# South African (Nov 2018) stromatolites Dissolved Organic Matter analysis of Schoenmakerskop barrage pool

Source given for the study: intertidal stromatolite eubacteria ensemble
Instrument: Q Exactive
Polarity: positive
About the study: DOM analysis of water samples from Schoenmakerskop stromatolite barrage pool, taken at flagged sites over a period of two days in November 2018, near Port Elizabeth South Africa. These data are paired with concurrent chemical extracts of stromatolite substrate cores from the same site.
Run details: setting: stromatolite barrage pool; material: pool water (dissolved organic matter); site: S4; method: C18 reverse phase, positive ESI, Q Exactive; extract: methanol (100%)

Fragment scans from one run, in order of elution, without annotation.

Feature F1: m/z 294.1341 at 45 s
294.136 ... 999
221.117 ... 342
203.106 ... 147
161.096 ... 122
165.055 ... 70
276.144 ... 61
258.134 ... 54
175.112 ... 43
230.139 ... 42
132.102 ... 29
206.081 ... 29
276.120 ... 25
86.096 ... 24
179.107 ... 24
204.102 ... 24
234.149 ... 22
234.115 ... 21
230.118 ... 21
150.092 ... 21
249.088 ... 20
262.111 ... 20
138.055 ... 19
277.182 ... 19
251.076 ... 18
277.084 ... 18
204.067 ... 17
144.102 ... 17
190.086 ... 17
84.045 ... 16
257.990 ... 15
84.959 ... 15
96.045 ... 15
98.097 ... 15
94.064 ... 14
120.080 ... 14
126.054 ... 14

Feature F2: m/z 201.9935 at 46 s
148.018 ... 999
97.008 ... 807
130.008 ... 620
120.024 ... 305
78.997 ... 111
116.002 ... 38
97.991 ... 37
102.013 ... 31

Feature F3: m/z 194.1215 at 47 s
194.121 ... 999
96.995 ... 217
170.973 ... 117
176.110 ... 112
141.970 ... 64
142.978 ... 45
82.933 ... 22
115.006 ... 16
118.954 ... 13
78.985 ... 12
156.957 ... 12
147.957 ... 12
108.961 ... 10
122.019 ... 8
120.878 ... 7

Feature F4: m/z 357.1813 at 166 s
357.183 ... 999
339.098 ... 20
339.132 ... 18
313.123 ... 12
146.059 ... 11
313.159 ... 10
162.056 ... 9
311.067 ... 7
311.109 ... 7
176.107 ... 7
293.101 ... 7
295.113 ... 7
161.096 ... 6
187.110 ... 6
144.102 ... 5
295.147 ... 5
109.065 ... 5
84.081 ... 5
116.071 ... 5

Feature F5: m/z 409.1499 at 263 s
409.146 ... 999
391.135 ... 701
345.134 ... 669
363.144 ... 561
373.125 ... 473
391.180 ... 436
327.123 ... 382
299.128 ... 355
257.117 ... 320
285.113 ... 309
95.016 ... 294
189.091 ... 267
331.119 ... 257
281.118 ... 255
317.139 ... 252
327.160 ... 252
243.100 ... 252
239.107 ... 245
373.173 ... 240
229.122 ... 235
374.125 ... 234
241.123 ... 233
253.122 ... 230
173.096 ... 227
392.133 ... 227
303.124 ... 227
187.112 ... 224
215.106 ... 221
377.133 ... 220
225.128 ... 216
147.047 ... 215
255.138 ... 215
199.112 ... 207
355.157 ... 204
267.103 ... 200
123.080 ... 197

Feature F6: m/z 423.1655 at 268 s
423.161 ... 999
405.159 ... 663
359.151 ... 456
377.163 ... 434
341.139 ... 414
387.143 ... 387
406.151 ... 320
313.143 ... 294
299.128 ... 286
271.133 ... 282
388.144 ... 266
109.065 ... 264
173.096 ... 263
359.108 ... 262
227.107 ... 255
377.117 ... 254
225.128 ... 247
253.123 ... 241
405.113 ... 237
255.138 ... 235
123.080 ... 231
211.112 ... 229
189.091 ... 227
285.112 ... 222
229.122 ... 221
257.117 ... 218
331.118 ... 217
405.200 ... 216
241.123 ... 212
317.140 ... 210
213.092 ... 209
201.091 ... 209
243.102 ... 209
345.134 ... 207
199.112 ... 204
281.118 ... 201

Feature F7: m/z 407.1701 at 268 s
407.176 ... 999
389.125 ... 361
389.164 ... 318
371.151 ... 252
343.155 ... 237
343.118 ... 217
361.129 ... 213
325.144 ... 189
315.124 ... 165
297.148 ... 143
297.112 ... 142
239.106 ... 141
283.134 ... 137
135.080 ... 137
211.112 ... 135
269.118 ... 133
255.138 ... 132
273.113 ... 130
215.107 ... 129
301.108 ... 128
173.096 ... 127
255.100 ... 127
109.065 ... 123
199.111 ... 121
390.161 ... 119
361.169 ... 119
375.156 ... 118
185.096 ... 116
227.107 ... 116
189.091 ... 115
348.134 ... 112
241.121 ... 111
329.142 ... 110
157.101 ... 109
203.107 ... 109
213.091 ... 109

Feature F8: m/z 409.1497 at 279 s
409.144 ... 999
391.134 ... 916
345.134 ... 856
373.125 ... 653
327.123 ... 543
363.144 ... 528
317.139 ... 476
391.179 ... 475
299.128 ... 440
257.117 ... 415
327.160 ... 406
373.172 ... 389
285.112 ... 369
303.124 ... 365
271.133 ... 331
215.106 ... 330
189.090 ... 323
241.122 ... 316
283.133 ... 300
173.096 ... 295
109.065 ... 295
301.143 ... 289
331.118 ... 289
175.075 ... 287
392.174 ... 284
199.111 ... 281
231.102 ... 278
239.107 ... 277
213.127 ... 275
243.101 ... 273
392.137 ... 271
281.117 ... 270
243.138 ... 266
227.106 ... 266
135.081 ... 264
149.096 ... 262

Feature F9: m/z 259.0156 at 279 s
259.015 ... 999
227.118 ... 116
213.983 ... 12
184.100 ... 5

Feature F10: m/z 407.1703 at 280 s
407.173 ... 999
389.165 ... 505
343.155 ... 357
371.151 ... 323
325.144 ... 272
389.123 ... 270
255.139 ... 218
283.133 ... 204
343.118 ... 202
361.168 ... 199
297.149 ... 187
269.117 ... 187
361.126 ... 186
329.139 ... 183
211.112 ... 176
390.156 ... 173
199.111 ... 167
311.129 ... 167
315.124 ... 163
123.080 ... 162
213.092 ... 160
109.065 ... 158
301.143 ... 154
241.122 ... 154
189.091 ... 150
185.096 ... 150
215.106 ... 149
175.075 ... 148
149.060 ... 146
225.126 ... 145
173.096 ... 144
255.101 ... 143
227.107 ... 142
239.107 ... 142
241.087 ... 142
297.113 ... 141

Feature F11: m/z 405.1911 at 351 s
405.193 ... 999
387.182 ... 539
387.144 ... 392
341.176 ... 339
369.171 ... 280
341.139 ... 253
359.149 ... 248
359.187 ... 241
299.129 ... 238
323.165 ... 229
369.133 ... 217
173.096 ... 215
313.143 ... 214
109.065 ... 206
107.086 ... 204
299.164 ... 194
253.123 ... 187
135.080 ... 178
281.121 ... 174
225.128 ... 167
187.112 ... 166
123.081 ... 166
203.107 ... 164
295.170 ... 164
345.171 ... 163
267.138 ... 163
281.150 ... 161
161.096 ... 159
327.158 ... 158
199.112 ... 156
323.128 ... 154
149.096 ... 154
227.107 ... 153
185.096 ... 149
327.129 ... 149
175.076 ... 148

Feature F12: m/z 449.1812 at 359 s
431.165 ... 999
405.275 ... 881
120.081 ... 847
385.162 ... 725
413.153 ... 651
86.097 ... 636
403.176 ... 636
123.080 ... 508
297.148 ... 472
135.080 ... 470
325.143 ... 469
121.065 ... 462
339.159 ... 461
119.085 ... 455
109.065 ... 446
233.166 ... 405
93.070 ... 403
95.086 ... 400
431.214 ... 397
367.155 ... 395
357.171 ... 394
133.101 ... 386
187.112 ... 386
161.096 ... 370
367.192 ... 354
173.097 ... 347
105.070 ... 343
371.147 ... 341
107.085 ... 340
269.118 ... 340
149.096 ... 339
147.080 ... 333
325.181 ... 333
175.112 ... 330
145.101 ... 328
199.112 ... 327

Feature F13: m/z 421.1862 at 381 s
403.174 ... 999
357.170 ... 873
385.162 ... 742
375.182 ... 683
339.159 ... 644
123.080 ... 564
107.086 ... 535
404.174 ... 490
386.164 ... 490
311.164 ... 477
297.148 ... 475
161.096 ... 474
343.154 ... 466
175.112 ... 465
109.065 ... 458
119.086 ... 458
149.096 ... 458
187.112 ... 452
165.091 ... 451
159.117 ... 444
121.101 ... 443
173.096 ... 443
95.086 ... 443
269.154 ... 433
315.159 ... 427
135.080 ... 425
159.081 ... 412
177.090 ... 408
229.122 ... 408
189.090 ... 402
191.107 ... 389
403.214 ... 386
133.101 ... 385
145.101 ... 385
329.175 ... 383
213.127 ... 381

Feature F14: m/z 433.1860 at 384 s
433.183 ... 999
415.173 ... 622
369.168 ... 397
387.180 ... 344
397.159 ... 336
109.065 ... 269
309.147 ... 260
133.101 ... 242
323.163 ... 241
123.080 ... 237
187.112 ... 234
327.158 ... 229
351.157 ... 228
107.086 ... 218
121.101 ... 216
267.137 ... 215
135.080 ... 211
341.174 ... 211
355.153 ... 207
161.096 ... 205
173.096 ... 201
81.070 ... 199
175.111 ... 196
157.101 ... 193
159.081 ... 193
281.152 ... 187
93.070 ... 186
189.091 ... 185
95.049 ... 184
119.085 ... 182
177.091 ... 181
253.123 ... 181
149.096 ... 177
398.162 ... 176
397.209 ... 176
95.086 ... 175

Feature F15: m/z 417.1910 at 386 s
417.194 ... 999
399.182 ... 639
353.175 ... 430
399.141 ... 392
173.096 ... 296
135.080 ... 291
371.189 ... 283
109.065 ... 282
381.170 ... 277
339.160 ... 268
311.164 ... 260
161.096 ... 256
307.169 ... 247
293.154 ... 242
353.138 ... 233
371.145 ... 233
107.085 ... 231
145.101 ... 227
335.165 ... 226
325.181 ... 215
95.086 ... 211
311.128 ... 209
175.112 ... 205
119.086 ... 204
159.081 ... 204
149.096 ... 201
159.117 ... 199
133.101 ... 198
81.070 ... 193
121.065 ... 192
83.049 ... 189
157.102 ... 189
189.091 ... 185
357.171 ... 178
123.080 ... 178
171.117 ... 177

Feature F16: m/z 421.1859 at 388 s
403.173 ... 999
357.170 ... 707
375.180 ... 625
385.165 ... 578
343.155 ... 487
297.148 ... 481
107.086 ... 458
339.159 ... 444
135.081 ... 441
311.164 ... 430
109.065 ... 427
123.080 ... 414
157.101 ... 412
404.175 ... 411
315.159 ... 390
161.096 ... 376
269.153 ... 375
173.096 ... 361
145.101 ... 353
255.138 ... 352
386.167 ... 350
215.107 ... 345
149.096 ... 339
171.117 ... 337
189.090 ... 330
133.101 ... 330
151.076 ... 328
121.101 ... 327
187.112 ... 325
119.085 ... 317
227.107 ... 316
325.144 ... 314
329.175 ... 309
177.091 ... 307
203.106 ... 307
81.070 ... 306

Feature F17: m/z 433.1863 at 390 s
433.182 ... 999
415.171 ... 629
387.181 ... 379
397.159 ... 362
123.080 ... 332
369.169 ... 326
415.218 ... 254
135.081 ... 248
109.065 ... 244
95.086 ... 234
397.212 ... 232
175.112 ... 230
145.101 ... 228
107.085 ... 228
341.175 ... 226
173.096 ... 222
95.049 ... 218
161.096 ... 218
149.096 ... 217
189.091 ... 214
133.101 ... 214
199.112 ... 213
281.153 ... 205
119.086 ... 204
177.091 ... 203
327.160 ... 203
121.065 ... 202
323.164 ... 202
211.112 ... 199
81.070 ... 198
121.101 ... 198
147.081 ... 196
355.156 ... 196
163.076 ... 195
373.165 ... 194
83.049 ... 185

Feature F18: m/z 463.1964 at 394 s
463.191 ... 999
445.181 ... 639
399.177 ... 556
109.065 ... 494
427.169 ... 485
161.096 ... 469
107.086 ... 460
95.086 ... 444
121.101 ... 428
189.091 ... 418
123.080 ... 400
417.188 ... 382
173.096 ... 371
145.101 ... 366
171.117 ... 366
133.101 ... 355
93.070 ... 350
175.112 ... 344
97.065 ... 341
119.085 ... 334
135.080 ... 334
105.070 ... 317
137.096 ... 315
95.049 ... 312
159.117 ... 310
165.091 ... 309
177.091 ... 308
385.164 ... 306
201.091 ... 305
149.097 ... 304
199.112 ... 301
175.075 ... 298
428.169 ... 296
381.164 ... 295
137.060 ... 294
203.107 ... 294

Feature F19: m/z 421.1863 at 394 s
403.172 ... 999
357.170 ... 704
375.181 ... 586
385.161 ... 474
107.086 ... 463
109.065 ... 461
123.081 ... 439
119.086 ... 424
297.148 ... 415
339.159 ... 392
95.086 ... 385
269.153 ... 378
329.175 ... 378
133.101 ... 375
161.096 ... 361
175.112 ... 359
173.096 ... 351
135.080 ... 350
199.112 ... 349
315.160 ... 345
149.096 ... 337
255.139 ... 334
343.153 ... 331
147.080 ... 328
105.070 ... 325
159.117 ... 323
217.121 ... 321
187.112 ... 319
163.075 ... 314
175.076 ... 311
189.091 ... 311
145.101 ... 311
81.070 ... 309
241.122 ... 309
404.170 ... 309
339.196 ... 305

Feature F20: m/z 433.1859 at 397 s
433.180 ... 999
415.170 ... 637
369.170 ... 392
397.160 ... 390
415.217 ... 385
387.178 ... 375
309.149 ... 352
109.065 ... 333
95.085 ... 320
161.096 ... 320
107.085 ... 292
123.081 ... 287
373.164 ... 279
119.086 ... 277
157.101 ... 271
145.101 ... 260
133.101 ... 259
135.080 ... 253
149.096 ... 249
121.101 ... 247
351.160 ... 247
211.112 ... 246
369.212 ... 245
341.175 ... 244
189.091 ... 241
323.164 ... 236
199.112 ... 234
177.091 ... 232
187.111 ... 232
397.210 ... 230
173.096 ... 229
159.080 ... 223
93.070 ... 221
213.128 ... 221
327.158 ... 220
175.075 ... 207

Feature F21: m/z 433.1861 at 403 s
415.169 ... 999
369.170 ... 702
387.178 ... 665
135.080 ... 580
107.086 ... 531
133.101 ... 527
415.226 ... 524
397.158 ... 520
109.065 ... 514
161.096 ... 484
145.101 ... 476
341.175 ... 443
175.112 ... 442
187.111 ... 440
189.091 ... 437
123.080 ... 435
159.117 ... 430
119.085 ... 426
121.101 ... 415
397.208 ... 412
323.164 ... 406
309.148 ... 404
171.117 ... 399
327.160 ... 398
177.091 ... 395
147.081 ... 384
351.158 ... 381
149.096 ... 378
185.096 ... 370
95.086 ... 369
203.107 ... 367
109.101 ... 362
93.070 ... 346
369.207 ... 346
165.091 ... 344
175.075 ... 342

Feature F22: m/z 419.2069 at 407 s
419.209 ... 999
401.155 ... 520
401.197 ... 506
383.187 ... 400
355.191 ... 395
337.180 ... 293
373.163 ... 293
355.153 ... 284
383.147 ... 282
123.080 ... 276
135.080 ... 267
109.065 ... 255
161.096 ... 254
119.086 ... 253
121.101 ... 250
107.086 ... 245
145.101 ... 240
151.075 ... 221
173.097 ... 210
93.070 ... 208
313.144 ... 207
373.206 ... 206
341.140 ... 206
133.101 ... 206
81.070 ... 203
177.091 ... 202
147.081 ... 201
203.106 ... 199
95.086 ... 198
267.138 ... 196
97.065 ... 192
171.117 ... 191
187.112 ... 191
95.049 ... 187
313.180 ... 185
159.117 ... 184

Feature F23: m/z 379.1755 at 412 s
133.101 ... 999
361.164 ... 980
333.170 ... 613
165.055 ... 584
315.159 ... 569
343.154 ... 485
255.138 ... 427
344.156 ... 419
151.039 ... 418
290.092 ... 403
301.144 ... 395
297.149 ... 377
273.149 ... 359
107.085 ... 353
362.161 ... 350
171.117 ... 348
135.080 ... 347
227.143 ... 339
121.101 ... 325
241.122 ... 325
319.155 ... 324
173.097 ... 322
269.153 ... 302
109.065 ... 300
217.123 ... 298
95.086 ... 292
119.086 ... 290
283.133 ... 284
95.049 ... 283
175.112 ... 283
145.101 ... 283
149.096 ... 279
287.164 ... 278
213.127 ... 275
159.117 ... 274
361.201 ... 267

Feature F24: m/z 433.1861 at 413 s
415.167 ... 999
387.178 ... 887
369.168 ... 756
107.086 ... 659
415.224 ... 657
327.160 ... 656
119.086 ... 591
109.065 ... 547
121.101 ... 546
95.085 ... 539
123.080 ... 538
133.101 ... 527
397.208 ... 525
397.164 ... 514
135.080 ... 509
149.096 ... 508
81.070 ... 500
175.112 ... 480
145.101 ... 473
93.070 ... 467
341.175 ... 462
121.065 ... 459
323.164 ... 457
137.096 ... 454
281.153 ... 446
151.076 ... 433
369.211 ... 433
161.096 ... 417
187.111 ... 411
159.117 ... 401
173.096 ... 399
95.049 ... 392
163.112 ... 391
171.117 ... 391
309.148 ... 390
163.076 ... 386

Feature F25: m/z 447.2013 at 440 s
447.196 ... 999
429.229 ... 850
107.085 ... 657
123.081 ... 588
119.085 ... 564
383.181 ... 533
133.101 ... 529
401.195 ... 526
383.229 ... 518
135.080 ... 513
95.086 ... 490
173.096 ... 488
121.101 ... 464
429.180 ... 446
159.117 ... 440
149.096 ... 432
109.065 ... 429
412.180 ... 426
109.101 ... 412
105.070 ... 410
161.096 ... 405
93.070 ... 404
163.112 ... 400
95.049 ... 389
411.225 ... 380
213.128 ... 372
341.176 ... 369
171.116 ... 365
323.164 ... 364
147.080 ... 357
81.070 ... 357
145.101 ... 351
187.112 ... 339
175.076 ... 337
177.091 ... 336
189.091 ... 335

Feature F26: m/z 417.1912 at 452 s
417.185 ... 999
399.174 ... 586
399.227 ... 442
353.174 ... 417
371.185 ... 409
119.086 ... 368
349.284 ... 336
107.086 ... 332
95.086 ... 325
135.080 ... 312
123.080 ... 303
93.070 ... 287
173.096 ... 285
161.096 ... 271
159.117 ... 265
109.065 ... 263
381.164 ... 262
353.212 ... 256
145.101 ... 254
149.096 ... 254
81.070 ... 250
175.112 ... 242
109.101 ... 230
293.154 ... 230
311.164 ... 230
325.180 ... 229
147.080 ... 228
381.213 ... 224
133.101 ... 220
121.101 ... 217
147.116 ... 210
171.117 ... 209
187.112 ... 209
199.111 ... 209
203.106 ... 206
339.159 ... 203

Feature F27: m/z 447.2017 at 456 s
429.181 ... 999
429.231 ... 882
107.086 ... 768
145.101 ... 763
123.080 ... 722
121.101 ... 709
401.194 ... 698
109.065 ... 681
95.086 ... 642
137.096 ... 636
173.096 ... 617
119.086 ... 604
135.080 ... 602
159.117 ... 599
95.049 ... 597
383.180 ... 595
133.101 ... 586
105.070 ... 585
161.096 ... 585
175.112 ... 569
157.101 ... 559
109.101 ... 559
149.096 ... 551
177.091 ... 549
187.112 ... 523
411.224 ... 518
411.170 ... 494
163.076 ... 492
139.075 ... 481
93.070 ... 478
383.230 ... 478
173.133 ... 477
203.106 ... 471
165.091 ... 456
163.112 ... 454
191.107 ... 453

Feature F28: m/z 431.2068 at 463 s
431.203 ... 999
413.194 ... 487
385.202 ... 297
159.117 ... 280
119.085 ... 277
107.085 ... 267
135.080 ... 262
133.101 ... 260
367.191 ... 251
109.065 ... 250
145.101 ... 244
149.096 ... 241
123.081 ... 233
81.070 ... 226
189.091 ... 226
121.101 ... 222
95.086 ... 222
395.179 ... 221
173.096 ... 219
93.070 ... 210
161.096 ... 204
109.101 ... 201
353.175 ... 198
175.112 ... 190
105.070 ... 188
395.231 ... 188
413.235 ... 187
187.112 ... 185
293.154 ... 183
147.080 ... 177
165.091 ... 176
171.117 ... 170
147.117 ... 164
325.180 ... 157
321.185 ... 155
349.179 ... 155

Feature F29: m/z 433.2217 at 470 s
433.227 ... 999
415.174 ... 786
369.206 ... 603
107.086 ... 566
149.096 ... 535
135.080 ... 517
119.086 ... 503
109.065 ... 479
95.086 ... 477
415.218 ... 477
397.198 ... 443
145.101 ... 442
123.081 ... 442
93.070 ... 427
133.101 ... 415
81.070 ... 395
191.107 ... 394
147.117 ... 390
173.096 ... 387
121.101 ... 387
151.075 ... 380
161.096 ... 368
187.111 ... 364
157.101 ... 363
351.197 ... 362
387.224 ... 360
159.116 ... 358
95.049 ... 348
109.101 ... 339
355.192 ... 327
165.091 ... 327
163.112 ... 325
171.117 ... 317
147.080 ... 311
323.201 ... 304
175.112 ... 298

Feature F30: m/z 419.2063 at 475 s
419.201 ... 999
401.195 ... 473
370.202 ... 394
373.201 ... 346
107.086 ... 340
121.101 ... 337
135.081 ... 322
119.085 ... 320
133.101 ... 313
402.229 ... 306
383.182 ... 305
145.101 ... 304
95.086 ... 294
161.096 ... 282
109.065 ... 264
355.190 ... 264
123.080 ... 262
109.101 ... 262
159.117 ... 258
287.213 ... 255
337.180 ... 250
81.070 ... 249
105.070 ... 246
157.101 ... 245
175.112 ... 244
401.235 ... 235
187.112 ... 229
147.081 ... 226
147.117 ... 226
93.070 ... 222
149.096 ... 222
171.117 ... 218
173.097 ... 218
151.075 ... 216
384.186 ... 211
295.169 ... 210

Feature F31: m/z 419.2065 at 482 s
419.203 ... 999
401.192 ... 786
107.086 ... 531
355.191 ... 463
81.070 ... 448
145.101 ... 432
123.080 ... 423
135.080 ... 422
133.101 ... 410
121.101 ... 401
383.180 ... 391
119.086 ... 381
373.201 ... 373
95.086 ... 370
401.235 ... 364
109.101 ... 336
157.101 ... 333
93.070 ... 312
109.065 ... 310
339.227 ... 310
161.096 ... 309
147.117 ... 303
175.112 ... 299
383.229 ... 298
159.117 ... 296
137.096 ... 290
149.096 ... 288
177.091 ... 284
171.117 ... 272
163.111 ... 269
151.075 ... 265
187.112 ... 260
153.091 ... 257
147.080 ... 256
201.128 ... 253
95.049 ... 248

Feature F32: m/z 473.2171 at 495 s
473.213 ... 999
107.086 ... 759
455.253 ... 602
119.085 ... 590
121.101 ... 499
95.086 ... 490
149.096 ... 485
145.101 ... 435
159.117 ... 431
133.101 ... 425
109.101 ... 424
437.235 ... 422
135.080 ... 418
81.070 ... 396
157.101 ... 392
123.080 ... 388
161.096 ... 386
109.065 ... 381
175.112 ... 373
93.070 ... 368
173.096 ... 368
105.070 ... 351
95.049 ... 342
171.116 ... 333
175.075 ... 329
409.245 ... 329
177.091 ... 324
147.081 ... 324
187.113 ... 318
137.096 ... 317
173.133 ... 310
163.112 ... 286
151.075 ... 283
165.092 ... 280
147.117 ... 272
455.189 ... 271

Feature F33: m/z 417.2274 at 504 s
417.233 ... 999
399.221 ... 541
145.101 ... 382
353.211 ... 376
399.178 ... 353
95.086 ... 332
159.117 ... 327
133.101 ... 322
119.086 ... 318
109.101 ... 316
121.101 ... 304
109.065 ... 302
175.112 ... 300
135.081 ... 275
149.096 ... 273
161.097 ... 270
107.086 ... 269
123.080 ... 267
81.070 ... 264
171.117 ... 260
371.224 ... 257
105.070 ... 238
173.096 ... 223
135.117 ... 219
157.101 ... 210
163.112 ... 209
93.070 ... 208
339.196 ... 202
83.049 ... 202
165.091 ... 200
99.044 ... 198
381.203 ... 197
191.106 ... 194
151.075 ... 189
203.106 ... 188
293.154 ... 188

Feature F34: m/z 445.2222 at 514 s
445.218 ... 999
267.232 ... 819
95.086 ... 768
249.222 ... 659
107.086 ... 580
109.101 ... 559
133.101 ... 553
81.070 ... 523
427.207 ... 507
121.101 ... 497
93.070 ... 488
97.101 ... 488
109.065 ... 472
342.264 ... 470
119.086 ... 467
83.086 ... 426
135.081 ... 419
145.101 ... 401
135.117 ... 399
147.117 ... 391
159.117 ... 386
105.070 ... 380
123.080 ... 377
231.211 ... 371
175.112 ... 367
427.257 ... 358
137.096 ... 354
399.217 ... 351
76.040 ... 334
161.132 ... 328
111.117 ... 324
125.096 ... 322
187.112 ... 316
111.081 ... 313
173.096 ... 312
177.090 ... 310

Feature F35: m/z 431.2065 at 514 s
413.240 ... 999
107.086 ... 783
121.101 ... 696
119.085 ... 691
95.086 ... 677
93.070 ... 649
81.070 ... 648
149.096 ... 638
157.101 ... 602
147.117 ... 591
161.096 ... 586
159.117 ... 582
123.080 ... 578
367.230 ... 565
109.101 ... 555
171.117 ... 554
175.112 ... 552
173.096 ... 550
109.065 ... 545
395.226 ... 543
135.080 ... 541
133.101 ... 524
145.101 ... 524
105.070 ... 509
131.086 ... 497
413.184 ... 464
385.197 ... 462
173.133 ... 461
163.112 ... 453
213.128 ... 444
187.112 ... 435
189.127 ... 433
95.049 ... 406
385.245 ... 401
83.049 ... 397
367.187 ... 389

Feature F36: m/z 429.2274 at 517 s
429.230 ... 999
411.219 ... 516
107.086 ... 377
95.086 ... 340
81.070 ... 335
105.070 ... 319
119.085 ... 312
365.211 ... 302
133.101 ... 299
121.101 ... 279
109.101 ... 275
123.081 ... 273
383.224 ... 273
145.101 ... 271
149.096 ... 269
159.117 ... 260
173.096 ... 255
109.065 ... 241
161.096 ... 239
157.101 ... 234
175.112 ... 233
93.070 ... 232
95.049 ... 218
147.117 ... 212
411.176 ... 211
393.205 ... 204
111.080 ... 201
121.065 ... 199
135.117 ... 190
187.112 ... 186
201.091 ... 185
137.096 ... 184
173.132 ... 184
143.085 ... 180
147.081 ... 179
183.117 ... 177

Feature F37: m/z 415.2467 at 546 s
415.249 ... 999
199.073 ... 500
95.086 ... 485
397.197 ... 464
81.070 ... 457
243.099 ... 456
145.101 ... 454
133.101 ... 449
397.246 ... 434
119.086 ... 427
107.086 ... 416
161.096 ... 390
121.101 ... 368
93.070 ... 360
157.102 ... 338
149.096 ... 323
147.117 ... 323
143.011 ... 322
109.065 ... 320
135.080 ... 312
109.101 ... 312
123.080 ... 305
95.049 ... 301
369.206 ... 295
175.112 ... 286
297.147 ... 281
159.117 ... 276
131.086 ... 275
379.234 ... 274
105.070 ... 270
379.185 ... 266
171.117 ... 245
101.096 ... 245
137.096 ... 242
173.133 ... 241
351.195 ... 238
